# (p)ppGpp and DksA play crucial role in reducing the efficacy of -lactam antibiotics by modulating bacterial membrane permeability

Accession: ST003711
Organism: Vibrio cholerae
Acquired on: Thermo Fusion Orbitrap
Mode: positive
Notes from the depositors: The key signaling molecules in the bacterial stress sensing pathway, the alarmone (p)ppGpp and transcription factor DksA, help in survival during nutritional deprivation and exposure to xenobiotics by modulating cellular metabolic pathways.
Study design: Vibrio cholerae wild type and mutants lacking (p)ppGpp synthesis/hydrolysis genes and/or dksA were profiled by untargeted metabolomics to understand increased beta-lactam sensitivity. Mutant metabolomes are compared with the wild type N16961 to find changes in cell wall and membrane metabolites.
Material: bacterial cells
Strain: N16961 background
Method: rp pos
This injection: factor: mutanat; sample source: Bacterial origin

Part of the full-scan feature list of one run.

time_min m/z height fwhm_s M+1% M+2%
5.29 360.2018 4.1e4 5 - -
5.38 125.0390 5.5e4 236 - -
5.47 293.1910 5.9e4 7 - -
5.50 205.0972 3.0e5 7 13 -
5.50 188.0706 1.0e5 7 - -
5.53 298.0969 3.2e5 7 - -
5.53 549.0782 1.1e5 9 37 -
5.53 728.2272 6.1e4 7 - -
5.65 231.0435 4.5e4 11 - -
5.68 149.0026 1.1e5 270 - -
5.68 174.0220 4.4e4 11 - -
5.74 396.5441 4.1e4 9 - -
5.80 162.9914 3.7e4 36 - -
5.83 316.2119 5.9e4 7 - -
5.86 371.2169 1.7e5 7 53 -
5.86 231.1703 1.0e5 5 - -
5.86 556.3218 4.8e4 9 58 -
5.89 343.7079 4.2e4 7 36 -
5.95 162.9914 3.6e4 14 - -
6.07 786.1647 6.2e4 7 28 -
6.07 185.0808 5.8e4 16 12 -
6.09 207.0628 4.3e4 20 11 -
6.09 305.1572 3.9e4 7 - -
6.12 346.1974 5.5e5 7 16 -
6.21 138.1359 7.2e4 255 - -
6.42 417.5493 3.6e4 7 - -
6.54 137.1327 5.6e5 523 - -
6.60 457.1120 1.8e5 5 20 -
6.60 479.0939 4.4e4 5 - -
6.60 349.1834 4.1e4 7 - -
6.60 344.2280 3.8e4 7 - -
6.66 139.1118 2.9e5 626 - -
6.75 414.8971 3.0e5 11 67 -
6.75 245.1860 9.4e4 7 - -
6.75 348.2135 5.3e4 9 59 -
6.75 621.8419 5.3e4 9 54 -
6.77 377.2242 3.9e4 7 38 -
6.83 162.9914 4.1e4 20 - -
6.98 359.2290 7.1e4 7 - -
6.98 388.2542 4.8e4 5 - -
6.98 393.2096 4.4e4 5 - -
7.01 238.0994 5.1e4 7 - -
7.10 162.9914 3.8e4 9 - -
7.13 377.1457 1.4e5 7 21 -
7.13 399.1277 4.1e4 5 - -
7.22 360.2130 5.6e5 7 17 -
7.22 162.9914 3.8e4 9 - -
7.25 443.7660 1.8e5 5 43 -
7.28 446.2610 1.2e5 7 - -
7.45 87.0806 1.1e5 145 - -
7.48 476.3067 5.1e4 5 - -
7.48 481.2620 4.5e4 5 - -
7.48 239.0890 4.2e4 7 - -
7.57 241.0683 1.6e5 7 - -
7.57 236.1129 5.5e4 7 - -
7.57 159.0652 5.2e4 7 - -
7.60 586.6503 4.0e4 5 - -
7.66 231.1703 5.3e4 7 - -
7.66 182.1903 5.2e4 7 - -
7.66 162.9914 3.7e4 21 - -
7.72 239.1983 7.3e5 302 15 -
7.75 301.1687 4.9e4 337 - -
7.78 569.3142 4.7e4 7 - -
7.78 564.3591 4.5e4 7 - -
7.81 111.0806 1.3e5 18 7 -
7.87 199.0941 1.3e5 9 8 -
7.90 197.0178 5.5e4 16 - -
7.90 175.0358 5.4e4 20 - -
7.90 162.9914 4.0e4 90 - -
7.96 558.8023 1.1e5 7 68 -
8.10 487.2190 8.9e5 7 25 -
8.10 288.2534 6.8e4 12 17 -
8.13 116.9860 2.9e5 224 - -
8.13 321.1309 1.2e5 9 16 -
8.13 693.7018 5.1e4 7 - -
8.13 167.1043 4.6e4 7 - -
8.19 142.1227 7.2e4 20 12 -
8.19 241.2037 4.7e4 7 - -
8.25 304.2483 4.2e4 20 19 -
8.28 185.1150 8.9e5 7 8 -
8.28 163.1330 3.6e5 7 9 -
8.28 652.2292 8.5e4 5 - -
8.28 107.0704 6.2e4 9 - -
8.28 662.7188 3.7e4 5 - -
8.31 223.1305 1.4e5 11 9 -
8.34 290.2690 4.4e4 16 18 -
8.37 211.0941 1.5e5 7 - -
8.40 265.0696 5.5e4 5 - -
8.40 243.0876 5.1e4 5 - -
8.40 171.1492 4.2e4 23 - -
8.43 217.0471 1.4e5 7 - -
8.43 163.0390 6.2e4 9 - -
8.43 227.1253 3.8e4 7 - -
8.46 197.0784 6.9e4 9 - -
8.49 163.0754 5.8e4 7 8 -
8.49 185.0573 4.9e4 5 - -
8.49 317.1411 3.7e4 90 - -
8.52 116.9861 3.2e5 66 - -
8.52 134.9966 1.4e5 295 - -
8.52 233.1748 1.1e5 638 - -
